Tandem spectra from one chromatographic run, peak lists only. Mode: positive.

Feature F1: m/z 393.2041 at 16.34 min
393.2099 999
391.2771 132
391.2282 73
375.3084 93
359.2991 82
356.2647 70
353.1871 54
340.1542 65
336.2158 65
327.8310 73
320.0540 61
303.1212 79
271.1572 73
255.1927 40
254.9125 61
251.1724 54
230.8009 56
223.1517 58
223.0001 82
204.1787 75
179.0914 62
168.9783 86
147.1146 89
136.9263 65
134.9053 84
121.1041 58
96.9094 59
69.9803 84

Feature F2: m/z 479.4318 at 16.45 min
479.4375 999
477.4267 56
463.4338 43
462.4299 124
461.4279 394
461.3312 40
446.2687 42
423.3727 34
422.3676 54
422.2682 38
421.8634 40
421.3546 57
405.3651 36
405.1567 36
379.2397 40
373.3826 46
373.0865 37
337.2095 34
329.1768 34
321.3302 78
281.2692 34
251.1641 42
233.9961 51
230.8071 39
227.1628 33
225.1395 148
125.1078 34
94.1220 33

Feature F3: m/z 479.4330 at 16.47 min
479.4377 999
477.3769 114
477.2914 73
463.4231 124
462.4340 245
461.4263 541
453.7500 85
441.2914 76
436.0639 87
435.3410 71
425.3777 73
422.3443 84
421.3583 216
418.2651 71
387.0977 91
337.2750 76
322.3262 127
251.1513 76
227.1926 84
226.1479 74
225.1388 118
165.1222 93
150.1258 78
149.0279 114
137.0522 73
128.8645 109
123.0459 69
50.9876 74

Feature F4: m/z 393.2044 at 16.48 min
393.2098 999
391.2943 98
391.2636 69
391.2046 67
390.2918 74
355.0223 89
354.9773 80
345.1870 80
331.0136 78
311.2667 85
291.8073 76
278.2297 67
252.1427 71
244.7765 93
208.9530 89
204.9843 78
180.0757 93
178.1631 85
176.0045 69
165.0173 78
135.1235 95

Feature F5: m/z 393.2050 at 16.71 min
393.2078 999
391.2886 106
391.2152 62
390.2949 71
372.2936 56
359.3094 51
351.1653 57
331.1732 52
329.2326 102
311.1112 50
293.1441 56
291.3000 52
275.9229 50
262.1474 59
259.0628 50
234.1414 52
210.1855 57
203.1924 65
200.0610 57
193.1983 60
173.0927 56
161.0726 55
159.1079 50
153.8674 57
149.1323 54
145.9096 62
125.1341 61
82.9377 67

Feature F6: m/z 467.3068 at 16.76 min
467.3124 999
465.4204 103
465.3503 44
465.2981 77
450.3399 45
447.3123 59
444.2446 47
443.2311 74
430.7937 55
420.2239 84
402.2416 45
399.2295 55
397.2281 70
387.6662 44
359.1988 49
353.3297 44
329.2385 78
314.3225 58
304.2559 44
296.1999 58
294.2096 49
282.2817 52
269.1228 47
265.9260 44
228.0457 46
217.1571 50
184.8847 46
171.9931 54

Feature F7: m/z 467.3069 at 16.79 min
467.3105 999
465.3456 91
465.2902 118
451.3277 69
449.3088 74
447.2818 71
441.4875 71
441.4248 87
435.1952 69
421.2173 79
402.2367 87
400.2154 71
399.2126 72
397.2188 113
389.1873 76
382.9847 74
370.1696 89
360.2274 67
352.1887 98
329.2313 72
265.9587 69
262.0255 69
191.1789 72
184.8881 71
173.0768 71
170.8695 71
149.1323 92
107.0854 79

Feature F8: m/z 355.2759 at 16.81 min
355.2790 999
353.3551 66
353.2599 66
346.3822 73
342.3268 53
331.3212 122
328.3174 73
318.2332 69
316.2657 55
315.1539 114
314.1419 59
312.1941 63
306.9796 57
291.3109 79
287.1913 53
284.9224 68
266.9911 53
260.0510 57
225.1122 60
199.1475 93
176.9668 59
175.9885 52
156.0928 56
146.1769 53
135.0046 57
110.0051 68
109.1051 59
79.0158 75

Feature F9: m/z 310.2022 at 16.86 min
306.3569 781
301.9382 890
268.0371 872
237.1186 817
228.7831 890
221.1470 763
213.9577 781
205.8950 781
184.1859 854
165.0536 854
162.9990 726
151.0421 872
149.0260 636
148.8074 872
145.9634 726
139.9971 726
133.9595 890
100.9520 999

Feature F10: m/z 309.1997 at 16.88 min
309.2033 999
307.1617 30
306.1632 18
306.0641 13
240.9309 15
240.2116 19
239.1547 15
239.1116 12
239.0224 14
233.0596 12
229.9525 15
225.1815 14
221.1491 45
217.2717 12
204.0397 11
199.1649 13
190.9973 14
165.0499 37
161.0734 15
159.1066 11
155.8695 12
151.0361 25
131.9970 12
117.8455 11
111.0397 39
110.9090 12
84.8688 15
57.0383 15

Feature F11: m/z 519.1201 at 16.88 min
519.1171 86
517.3692 367
516.7753 66
502.2775 65
462.3428 65
375.0849 69
374.0949 119
355.0730 164
350.0639 65
337.0689 299
251.1297 72
206.0472 77
205.0504 92
191.0309 83
188.0393 161
187.0352 999
175.0371 75
174.0240 114
173.0198 439
165.0514 116
165.0074 101
159.1543 75
145.0964 84
129.1247 75
118.0205 86
117.8908 65
111.0516 108
107.0178 95

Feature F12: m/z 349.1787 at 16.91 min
349.1816 999
347.2277 38
342.6734 39
335.2859 45
333.2154 49
324.3340 41
317.1409 52
309.9092 51
309.1933 78
303.2184 40
297.7980 41
293.2030 58
290.2556 40
281.8970 36
279.2299 51
260.2760 45
201.8589 52
175.0762 40
172.8894 58
139.9944 45
126.1183 56
123.8863 55
118.0765 46
93.0687 44

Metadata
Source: Peltigera hymenina (lichen)
Mass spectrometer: maXis
Study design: Surface scrapes from 110 spots of a single Peltigera lichen piece were extracted and analysed by LC-MS/MS to map small molecules and assign them to the microbial producers. The runs are spatial samples of one specimen, with no treatment groups.
Preparation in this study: Lichen surface scraped with a needle, extracted with organic solvent (50:50 acetonitrile/water), analysed by UHPLC on a C18 column with Maxis Q-TOF, positive ESI, data-dependent MS/MS.
Material: lichen surface scrape
Method: UHPLC C18, Maxis Q-TOF, positive ESI
Extract: 50:50 acetonitrile/water
Data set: Peltigera sp Lichen Average Surface Scrape
